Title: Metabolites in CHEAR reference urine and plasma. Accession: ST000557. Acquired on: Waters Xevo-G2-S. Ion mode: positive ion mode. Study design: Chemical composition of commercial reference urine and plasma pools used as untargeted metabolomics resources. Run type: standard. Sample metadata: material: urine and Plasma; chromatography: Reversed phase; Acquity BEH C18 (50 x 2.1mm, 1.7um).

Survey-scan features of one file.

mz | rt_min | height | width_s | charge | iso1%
235.135 | 2.01 | 5.5e2 | 8 | - | -
429.384 | 2.01 | 5.1e2 | 20 | - | -
283.169 | 2.01 | 4.5e2 | 7 | - | -
416.293 | 2.01 | 4.2e2 | 13 | - | -
430.416 | 2.01 | 4.2e2 | 20 | - | -
354.283 | 2.01 | 3.9e2 | 7 | - | -
556.291 | 2.01 | 3.3e2 | 14 | - | -
709.509 | 2.01 | 3.3e2 | 8 | - | -
549.391 | 2.01 | 2.9e2 | 6 | - | -
143.959 | 2.01 | 2.9e2 | 9 | - | -
437.223 | 2.01 | 2.3e2 | 9 | - | -
520.313 | 2.01 | 2.1e2 | 8 | - | -
118.080 | 2.03 | 5.2e2 | 12 | - | -
224.127 | 2.03 | 4.9e2 | 14 | - | -
149.085 | 2.03 | 4.4e2 | 11 | - | -
242.285 | 2.03 | 3.8e2 | 9 | - | -
305.168 | 2.03 | 3.8e2 | 11 | - | -
538.568 | 2.03 | 3.3e2 | 9 | - | -
473.394 | 2.03 | 3.1e2 | 20 | - | -
564.361 | 2.03 | 2.7e2 | 13 | - | -
118.067 | 2.03 | 2.5e2 | 10 | - | -
91.054 | 2.03 | 2.3e2 | 6 | - | -
579.546 | 2.03 | 2.2e2 | 18 | - | -
709.533 | 2.03 | 2.2e2 | 17 | - | -
217.106 | 2.05 | 6.2e2 | 3 | - | -
737.545 | 2.05 | 5.0e2 | 14 | - | -
639.657 | 2.05 | 4.8e2 | 19 | - | -
111.087 | 2.05 | 4.8e2 | 5 | - | -
416.272 | 2.05 | 4.4e2 | 10 | - | -
207.170 | 2.05 | 4.2e2 | 8 | - | -
179.067 | 2.05 | 4.0e2 | 18 | - | -
149.076 | 2.05 | 4.0e2 | 11 | - | -
475.299 | 2.05 | 3.8e2 | 13 | - | -
199.175 | 2.05 | 3.6e2 | 19 | - | -
490.821 | 2.05 | 3.6e2 | 8 | - | -
136.060 | 2.05 | 3.5e2 | 4 | - | -
426.290 | 2.05 | 3.1e2 | 14 | - | -
416.303 | 2.05 | 3.0e2 | 10 | - | -
460.309 | 2.05 | 2.6e2 | 16 | - | -
336.315 | 2.05 | 2.5e2 | 6 | - | -
